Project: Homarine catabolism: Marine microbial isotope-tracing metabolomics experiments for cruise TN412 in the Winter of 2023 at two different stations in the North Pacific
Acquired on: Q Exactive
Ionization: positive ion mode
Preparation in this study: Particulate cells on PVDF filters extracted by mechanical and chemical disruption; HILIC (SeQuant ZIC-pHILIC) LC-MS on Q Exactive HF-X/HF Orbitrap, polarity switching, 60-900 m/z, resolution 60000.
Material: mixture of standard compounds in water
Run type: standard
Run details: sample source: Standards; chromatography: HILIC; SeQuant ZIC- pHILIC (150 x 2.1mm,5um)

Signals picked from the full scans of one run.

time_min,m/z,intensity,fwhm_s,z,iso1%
9.03,204.123,2.6e6,4,-,-
9.03,97.077,2.6e6,4,-,-
9.03,110.072,1.9e6,4,-,-
9.03,124.087,1.6e6,4,-,-
9.03,140.082,1.4e6,4,-,-
9.03,123.028,1.4e6,5,-,-
9.03,122.071,1.4e6,4,-,-
9.03,127.073,1.3e6,4,-,-
9.03,73.077,1.2e6,4,-,-
9.03,95.061,1.1e6,11,-,-
9.03,136.087,9.9e5,5,-,-
9.03,123.067,6.9e5,5,-,-
9.03,101.071,6.7e5,4,-,-
9.03,234.918,6.2e5,4,-,-
9.03,125.082,6.1e5,4,-,-
9.03,99.056,5.9e5,4,-,-
9.03,125.071,5.2e5,4,-,-
9.03,113.071,4.7e5,4,-,-
9.03,85.077,4.4e5,6,-,-
9.03,186.944,4.3e5,46,-,-
9.03,138.066,4.1e5,4,-,-
9.03,128.082,4.1e5,5,-,-
9.03,144.102,4.1e5,5,-,-
9.03,84.056,3.8e5,4,-,-
9.03,111.056,3.7e5,4,-,-
9.03,117.066,3.6e5,5,-,-
9.03,207.124,2.9e5,4,-,-
9.07,93.045,1.9e6,8,-,-
9.07,97.992,4.8e5,22,-,-
9.09,139.050,1.1e8,10,1,7
9.10,121.040,5.4e6,9,1,7
9.10,140.047,8.3e5,10,-,-
9.10,389.031,3.8e5,9,-,-
9.12,125.038,7.2e5,58,-,-
9.12,96.089,3.1e5,290,-,-
9.15,121.032,8.9e7,11,1,4
9.15,122.032,7.6e5,11,-,-
9.16,162.101,7.0e5,13,1,13
9.16,179.085,3.2e5,8,-,-
9.18,161.094,4.6e5,13,-,-
9.20,92.037,7.8e5,45,-,-
9.20,218.150,4.5e5,10,-,-
9.21,160.097,1.3e8,13,1,8
9.21,118.087,6.8e6,13,1,7
9.21,88.076,4.8e5,59,-,-
9.23,72.081,2.1e6,11,1,5
9.24,148.097,4.2e6,11,1,6
9.29,141.000,3.0e5,45,-,-
9.30,380.067,5.1e5,11,-,-
9.33,84.081,5.7e6,11,1,7
9.35,130.086,3.1e7,11,1,7
9.38,98.072,8.9e5,5,-,-
9.38,73.077,6.8e5,4,-,-
9.38,112.087,4.0e5,4,-,-
9.38,101.071,3.0e5,4,-,-
9.49,128.954,6.5e5,26,-,-
9.49,73.077,4.6e5,4,-,-
9.49,112.087,3.8e5,4,-,-
9.49,101.071,2.8e5,4,-,-
9.49,110.072,2.6e5,5,-,-
9.50,74.097,1.3e6,65,-,-
9.50,112.062,4.9e5,5,-,-
9.50,141.001,4.1e5,56,-,-
9.50,100.076,2.8e5,11,-,-
9.52,86.061,3.2e5,185,-,-
9.53,85.029,5.0e5,9,-,-
9.55,85.077,2.7e5,6,-,-
9.58,87.045,8.0e5,15,-,-
9.58,206.103,8.0e5,15,1,11
9.58,114.092,4.6e5,172,-,-
9.58,257.100,4.0e5,13,1,9
9.58,308.134,3.4e5,15,-,-
9.59,189.076,2.9e5,15,1,10
9.61,85.029,5.9e5,7,-,-
9.61,131.070,4.6e5,14,1,9
9.64,92.037,6.5e5,26,-,-
9.65,100.025,3.2e5,70,-,-
9.68,116.071,3.6e7,12,1,6
9.68,70.066,3.7e6,12,-,-
9.68,366.051,8.1e5,12,1,10
9.74,83.061,7.9e5,27,-,-
9.77,158.118,3.5e5,20,-,-
9.77,136.076,2.8e5,5,-,-
9.83,88.076,4.2e5,89,-,-
9.90,119.049,3.1e5,7,-,-
9.90,147.044,2.8e5,12,-,-
9.93,182.081,3.9e6,12,1,11
9.93,136.076,1.3e6,12,1,8
9.93,165.055,8.2e5,12,1,12
9.93,123.044,5.0e5,12,1,12
9.93,91.055,4.3e5,16,1,8
9.93,95.050,2.7e5,13,-,-
9.94,189.123,3.3e7,11,1,9
9.94,84.081,3.3e6,12,1,6
9.94,126.092,1.2e6,11,1,8
9.94,211.105,1.0e6,9,-,-
10.02,232.118,2.8e6,11,1,11
10.11,207.105,7.0e5,18,1,10
10.21,92.037,6.1e5,14,-,-
10.30,122.007,3.8e5,123,1,17
10.31,262.129,7.3e7,22,1,12
10.33,162.113,4.6e7,11,1,8
10.33,102.092,2.9e5,28,-,-
10.42,166.053,6.7e6,11,1,5
10.42,149.027,8.8e5,11,-,-
10.42,141.001,3.5e5,17,-,-
10.45,146.118,4.3e7,12,1,7
10.46,87.045,2.7e6,10,1,5
10.46,206.102,1.5e6,10,-,-
10.46,85.029,8.8e5,11,-,-
10.46,243.084,8.7e5,10,1,13
10.46,105.055,6.4e5,10,-,-
10.46,134.081,6.3e5,10,1,11
10.46,189.076,5.6e5,10,1,12
10.46,238.129,5.1e5,9,-,-
10.46,266.160,4.6e5,11,1,14
10.46,117.055,3.9e5,10,-,-
10.49,144.102,3.6e6,11,1,7
10.57,385.129,9.0e6,14,1,15
10.59,136.062,3.1e5,18,-,-
10.60,61.040,3.2e5,198,-,-
10.71,73.077,4.6e5,4,-,-
10.83,97.992,1.2e6,66,-,-
10.85,83.061,6.8e5,13,-,-
10.85,122.007,3.5e5,35,-,-
10.88,144.066,5.3e6,9,1,6
10.88,116.071,1.9e6,9,1,5
10.89,162.076,4.4e7,10,1,7
10.89,98.061,5.3e6,9,1,5
10.95,180.087,2.4e6,14,1,6
10.95,202.069,5.7e5,13,-,-
10.95,250.129,4.6e5,11,1,14
10.97,227.053,4.4e6,8,1,9
10.97,268.067,4.7e5,11,1,17
10.98,222.097,5.2e6,9,1,8
10.98,205.071,3.3e6,10,1,8
10.98,119.034,2.8e6,10,1,4
10.98,234.077,5.5e5,14,-,-
11.00,87.045,3.9e6,13,1,4
11.00,101.024,2.0e6,10,1,4
11.00,105.055,2.7e5,10,-,-
11.11,74.061,4.9e5,7,-,-
11.12,120.066,2.5e6,10,1,4
11.14,102.055,3.5e5,16,-,-
11.27,252.108,3.1e6,16,1,10
11.27,92.037,5.3e5,9,-,-
11.28,234.097,5.8e5,14,1,12
11.30,83.061,8.7e5,42,-,-
11.30,74.097,8.4e5,72,-,-
11.31,122.007,3.7e5,119,-,-
11.33,220.064,3.0e5,11,1,10
11.39,94.046,9.2e5,131,-,-
11.39,73.077,2.9e5,4,-,-
11.39,112.087,2.8e5,4,-,-
11.41,90.056,5.4e5,4,-,-
11.42,193.089,1.0e7,15,1,8
11.42,179.074,8.0e6,10,1,8
11.42,131.070,2.6e6,11,1,6
11.42,117.055,8.3e5,12,1,5
11.44,110.072,2.2e6,19,1,5
11.46,156.077,5.8e6,20,1,7
11.47,131.070,2.2e6,4,-,-
11.47,88.076,3.3e5,104,-,-
11.50,92.037,5.6e5,44,-,-
11.54,132.066,1.2e7,11,1,6
11.54,86.061,1.2e6,11,-,-
11.58,220.082,4.2e6,11,1,9
11.58,90.056,2.1e6,13,-,-
11.58,133.074,1.0e6,9,-,-
11.58,165.067,5.5e5,351,1,10
11.58,234.077,3.3e5,10,-,-
11.58,203.115,3.1e5,12,2,23
11.60,132.077,8.9e7,10,1,5
11.60,290.135,3.5e6,12,1,13
11.60,114.067,6.5e5,10,-,-
11.63,258.110,2.4e7,10,1,8
11.63,104.107,5.3e5,11,-,-
11.89,98.072,8.5e5,4,-,-
11.89,112.087,6.1e5,4,-,-
11.89,97.077,5.5e5,4,-,-
11.89,128.954,4.4e5,4,-,-
11.89,140.082,3.4e5,5,-,-
11.89,73.077,3.3e5,4,-,-
11.89,137.082,3.1e5,6,-,-
11.89,262.129,3.0e5,5,-,-
11.89,122.072,3.0e5,4,-,-
11.89,95.061,2.8e5,4,-,-
11.89,160.097,2.7e5,6,-,-
11.92,147.076,9.4e6,13,1,5
11.92,130.050,5.6e6,14,1,6
11.92,84.045,1.4e6,14,1,6
11.97,133.061,9.6e5,14,-,-
11.97,203.115,2.8e5,13,2,25
12.14,92.037,4.7e5,8,-,-
12.18,345.078,1.5e6,16,1,13
12.18,360.150,8.6e5,12,1,14
12.18,365.106,5.6e5,12,1,15
12.20,82.538,3.2e5,63,-,-
12.25,106.050,4.0e5,4,-,-
12.29,92.037,4.5e5,5,-,-
